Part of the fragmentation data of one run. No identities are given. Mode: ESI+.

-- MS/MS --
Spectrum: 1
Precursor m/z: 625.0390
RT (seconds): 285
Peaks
477.9885 ... 0.04, 540.0057 ... 0.11, 622.0292 ... 1.00, 623.0321 ... 0.17

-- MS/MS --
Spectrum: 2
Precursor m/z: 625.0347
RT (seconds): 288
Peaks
477.9888 ... 0.05, 540.0062 ... 0.13, 622.0289 ... 1.00, 623.0322 ... 0.17

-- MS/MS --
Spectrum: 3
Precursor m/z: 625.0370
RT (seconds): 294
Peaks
477.9893 ... 0.05, 540.0057 ... 0.10, 622.0289 ... 1.00, 623.0312 ... 0.17

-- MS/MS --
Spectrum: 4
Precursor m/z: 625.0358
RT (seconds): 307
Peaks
477.9893 ... 0.04, 540.0058 ... 0.12, 622.0291 ... 1.00, 623.0323 ... 0.18

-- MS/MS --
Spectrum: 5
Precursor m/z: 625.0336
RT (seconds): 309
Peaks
477.9884 ... 0.04, 540.0065 ... 0.11, 622.0292 ... 1.00, 623.0311 ... 0.18

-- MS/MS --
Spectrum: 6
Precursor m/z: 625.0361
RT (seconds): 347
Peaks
477.9896 ... 0.04, 540.0055 ... 0.11, 558.0177 ... 0.04, 622.0291 ... 1.00, 623.0315 ... 0.17

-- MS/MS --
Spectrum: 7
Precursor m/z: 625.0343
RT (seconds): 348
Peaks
477.9900 ... 0.05, 540.0059 ... 0.12, 622.0290 ... 1.00, 623.0311 ... 0.18

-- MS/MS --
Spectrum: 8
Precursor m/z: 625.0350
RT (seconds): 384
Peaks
477.9892 ... 0.05, 540.0066 ... 0.11, 622.0287 ... 1.00, 623.0317 ... 0.18

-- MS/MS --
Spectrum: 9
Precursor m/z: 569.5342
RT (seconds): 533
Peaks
131.0898 ... 0.08, 317.2495 ... 0.09, 331.3000 ... 0.05, 569.5331 ... 1.00

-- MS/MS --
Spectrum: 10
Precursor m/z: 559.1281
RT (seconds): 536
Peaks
223.0622 ... 0.03, 225.0398 ... 0.03, 299.0704 ... 0.02, 559.1313 ... 1.00

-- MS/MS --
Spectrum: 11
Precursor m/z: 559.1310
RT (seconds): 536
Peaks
223.0652 ... 0.02, 299.0623 ... 0.02, 357.0662 ... 0.03, 559.1302 ... 1.00

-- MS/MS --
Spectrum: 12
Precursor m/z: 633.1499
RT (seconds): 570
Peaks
223.0612 ... 0.02, 224.0603 ... 0.01, 285.0080 ... 0.02, 287.0032 ... 0.01, 301.0528 ... 0.01
329.2408 ... 0.02, 355.0703 ... 0.03, 356.0758 ... 0.01, 357.0694 ... 0.02, 361.0219 ... 0.01
633.1504 ... 1.00

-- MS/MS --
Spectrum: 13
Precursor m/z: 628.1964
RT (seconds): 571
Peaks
149.0453 ... 0.13, 167.0554 ... 0.10, 223.0640 ... 0.57, 224.0661 ... 0.12, 225.0429 ... 0.38
226.0409 ... 0.10, 239.1006 ... 0.08, 266.9954 ... 0.13, 281.0501 ... 0.13, 285.0070 ... 0.34
286.0070 ... 0.19, 297.0823 ... 0.08, 299.0625 ... 0.61, 300.0636 ... 0.10, 301.0597 ... 0.11
303.0252 ... 0.09, 355.0687 ... 1.00, 356.0730 ... 0.41, 357.0674 ... 0.19, 359.0289 ... 0.44
360.0311 ... 0.08, 371.1021 ... 0.17, 429.0868 ... 0.14, 625.0331 ... 0.18

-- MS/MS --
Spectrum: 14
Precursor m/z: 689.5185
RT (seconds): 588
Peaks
689.5180 ... 1.00

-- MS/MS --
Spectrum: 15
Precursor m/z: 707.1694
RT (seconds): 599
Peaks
707.1691 ... 1.00

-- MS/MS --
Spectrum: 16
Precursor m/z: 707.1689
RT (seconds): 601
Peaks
301.0586 ... 0.01, 346.7975 ... 0.01, 357.0744 ... 0.01, 707.1691 ... 1.00

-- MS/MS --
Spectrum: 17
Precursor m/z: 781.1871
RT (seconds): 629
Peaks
284.8143 ... 0.01, 355.0718 ... 0.01, 356.0628 ... 0.01, 357.0611 ... 0.01, 358.0671 ... 0.01
781.1880 ... 1.00

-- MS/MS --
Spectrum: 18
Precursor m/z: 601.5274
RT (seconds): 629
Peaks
557.4986 ... 0.04, 601.5269 ... 1.00

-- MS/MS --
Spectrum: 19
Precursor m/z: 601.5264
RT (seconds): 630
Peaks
184.8906 ... 0.05, 601.5283 ... 1.00

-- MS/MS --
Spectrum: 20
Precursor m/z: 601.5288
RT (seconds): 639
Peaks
237.1216 ... 0.05, 284.8215 ... 0.05, 601.5306 ... 1.00

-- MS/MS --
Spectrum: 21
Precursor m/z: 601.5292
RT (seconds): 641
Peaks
557.5016 ... 0.06, 601.5249 ... 1.00

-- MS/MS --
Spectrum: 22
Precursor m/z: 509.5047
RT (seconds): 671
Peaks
173.9898 ... 0.08, 226.2166 ... 0.32, 243.2406 ... 0.06, 253.2658 ... 0.08, 254.2492 ... 0.97
255.2529 ... 0.19, 256.2627 ... 0.05, 271.2792 ... 0.06, 282.2791 ... 1.00, 283.2832 ... 0.15
299.3035 ... 0.17, 310.3102 ... 0.26, 327.3380 ... 0.06, 509.5044 ... 0.05

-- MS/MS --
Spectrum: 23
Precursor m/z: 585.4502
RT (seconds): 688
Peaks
90.9778 ... 0.05, 195.9670 ... 0.05, 237.9842 ... 0.06, 253.9294 ... 0.05, 368.9467 ... 0.05
585.4474 ... 1.00

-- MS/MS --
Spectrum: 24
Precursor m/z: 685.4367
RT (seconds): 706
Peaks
685.4363 ... 1.00

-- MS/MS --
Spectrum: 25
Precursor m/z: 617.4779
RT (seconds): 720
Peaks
540.0017 ... 0.06, 559.5175 ... 1.00, 560.5225 ... 0.31, 561.5247 ... 0.07

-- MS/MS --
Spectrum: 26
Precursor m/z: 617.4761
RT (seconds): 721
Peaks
477.9897 ... 0.06, 540.0014 ... 0.13, 559.5179 ... 1.00, 560.5212 ... 0.49, 561.5193 ... 0.08
615.5787 ... 0.05

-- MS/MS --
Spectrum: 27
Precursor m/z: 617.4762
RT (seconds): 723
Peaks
173.9903 ... 0.08, 195.9728 ... 0.12, 295.8936 ... 0.09, 455.9862 ... 0.10, 477.9872 ... 0.17
540.0067 ... 0.24, 558.0171 ... 0.21, 559.5185 ... 1.00, 560.5230 ... 0.50, 615.5865 ... 0.17

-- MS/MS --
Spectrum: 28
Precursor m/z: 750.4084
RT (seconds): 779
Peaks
237.9803 ... 0.04, 295.8955 ... 0.06, 317.8770 ... 0.07, 709.3833 ... 1.00, 710.3869 ... 0.41
711.3807 ... 0.51, 712.3771 ... 0.10, 713.4002 ... 0.04

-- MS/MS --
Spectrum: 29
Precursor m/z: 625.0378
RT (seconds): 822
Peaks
477.9894 ... 0.04, 540.0060 ... 0.12, 558.0162 ... 0.04, 622.0288 ... 1.00, 623.0320 ... 0.18

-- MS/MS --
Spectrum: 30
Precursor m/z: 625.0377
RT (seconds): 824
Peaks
477.9900 ... 0.04, 540.0058 ... 0.11, 558.0153 ... 0.04, 622.0289 ... 1.00, 623.0319 ... 0.18

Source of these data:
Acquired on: maXis
Study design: Coffee products (ground, whole-bean and brewed) were profiled by untargeted LC-MS/MS as part of a food metabolomics class project. The design compares solid coffee extracts with brewed liquid coffee extracts across commercial products.
Run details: method: C18 reverse phase UHPLC, maXis Impact HD, ESI positive; run type: blank
Dataset: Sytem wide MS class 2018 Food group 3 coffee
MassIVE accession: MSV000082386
